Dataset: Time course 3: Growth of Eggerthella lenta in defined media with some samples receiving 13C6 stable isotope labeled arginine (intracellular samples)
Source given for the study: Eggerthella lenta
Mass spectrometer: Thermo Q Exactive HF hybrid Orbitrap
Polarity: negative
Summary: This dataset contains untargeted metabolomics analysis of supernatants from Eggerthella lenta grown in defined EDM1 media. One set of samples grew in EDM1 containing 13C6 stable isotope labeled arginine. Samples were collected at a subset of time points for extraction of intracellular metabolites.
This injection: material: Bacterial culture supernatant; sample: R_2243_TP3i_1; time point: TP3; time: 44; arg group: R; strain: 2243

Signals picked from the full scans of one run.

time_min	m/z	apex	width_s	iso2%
2.11	385.8482	1.9e4	9	-
2.12	214.9405	5.3e4	6	-
2.12	324.8466	3.0e4	11	-
2.12	358.8268	1.3e4	9	-
2.13	166.8918	3.4e4	15	-
2.13	146.9415	3.1e4	12	-
2.13	219.9300	2.1e4	6	-
2.13	194.9058	1.9e4	13	-
2.13	128.0716	1.7e4	4	-
2.13	234.8561	1.7e4	5	-
2.13	235.9334	1.3e4	4	-
2.13	128.0380	1.3e4	3	-
2.14	98.9393	1.8e4	45	-
2.14	214.0819	1.6e4	5	-
2.15	263.9198	2.3e4	10	-
2.15	390.0683	1.5e4	9	-
2.16	214.8897	2.6e4	9	-
2.16	218.8763	2.3e4	19	-
2.18	118.0510	1.3e5	5	-
2.18	90.9876	5.1e4	8	-
2.18	204.0668	3.3e4	14	-
2.18	190.9800	1.8e4	4	-
2.19	141.0016	1.7e4	22	-
2.20	187.8128	1.8e4	22	-
2.20	156.0303	1.3e4	43	-
2.21	267.8746	2.2e4	13	-
2.21	290.8539	1.6e4	16	-
2.21	321.2107	1.5e4	13	-
2.21	147.0299	1.5e4	7	-
2.23	89.0245	1.8e5	23	-
2.23	90.9337	6.5e4	88	-
2.23	216.1065	3.6e4	14	-
2.23	190.9756	3.1e4	4	-
2.23	212.1304	2.5e4	10	-
2.23	91.0067	2.4e4	11	-
2.23	255.9899	2.0e4	11	-
2.23	188.9494	2.0e4	4	-
2.23	174.9562	1.7e4	30	-
2.23	210.8675	1.5e4	36	-
2.23	126.0309	1.4e4	12	-
2.23	175.0977	1.4e4	10	-
2.24	203.0929	2.1e4	15	-
2.25	343.0220	4.5e4	7	-
2.25	267.8481	3.1e4	13	-
2.25	190.8820	2.5e4	4	-
2.25	146.9072	2.0e4	4	-
2.25	187.9104	1.6e4	10	-
2.26	197.8899	1.4e5	33	-
2.26	187.9080	2.1e4	34	-
2.26	231.8707	1.4e4	31	-
2.28	91.0204	4.4e4	7	-
2.28	199.8869	4.3e4	13	-
2.28	190.9782	2.8e4	6	-
2.28	113.0087	2.5e4	13	-
2.28	348.8595	2.3e4	12	-
2.28	231.9995	1.5e4	7	-
2.28	156.9965	1.4e4	12	-
2.28	354.0317	1.3e4	11	-
2.29	219.8456	4.3e4	32	-
2.29	123.9020	2.4e4	36	-
2.29	351.8679	1.5e4	34	-
2.29	326.8303	1.5e4	53	-
2.29	231.9454	1.4e4	6	-
2.29	139.8729	1.4e4	10	-
2.30	275.8800	2.3e4	34	-
2.31	340.8367	2.4e4	85	-
2.31	334.8640	1.4e4	25	-
2.31	258.8191	1.3e4	19	-
2.31	340.8550	1.3e4	8	-
2.32	146.9970	1.9e4	6	-
2.32	95.0252	1.4e4	12	-
2.32	114.0197	1.4e4	33	-
2.33	173.9263	1.1e5	128	-
2.33	349.8675	6.9e4	64	-
2.33	112.9627	3.4e4	6	-
2.33	225.8975	3.4e4	38	-
2.33	100.9462	2.2e4	34	-
2.33	185.0820	1.8e4	18	-
2.33	260.9463	1.8e4	6	-
2.33	210.9164	1.6e4	5	-
2.34	169.0177	2.1e5	6	-
2.34	256.9504	9.1e4	5	-
2.34	297.9537	7.4e4	6	-
2.34	129.9364	2.9e4	13	-
2.34	208.9187	2.5e4	6	-
2.34	179.0075	2.2e4	5	-
2.34	212.9455	1.8e4	4	-
2.34	264.9476	1.5e4	13	-
2.34	408.8237	1.5e4	12	-
2.34	187.8887	1.5e4	19	-
2.36	112.0171	1.2e5	6	-
2.36	258.9507	3.9e4	6	-
2.36	126.8810	2.7e4	29	-
2.36	452.8638	1.9e4	5	-
2.36	157.0507	1.8e4	15	-
2.36	225.0132	1.6e4	6	-
2.36	251.9483	1.6e4	6	-
2.36	402.8814	1.4e4	5	-
2.37	136.9098	5.5e4	40	-
2.37	170.8710	3.7e4	37	-
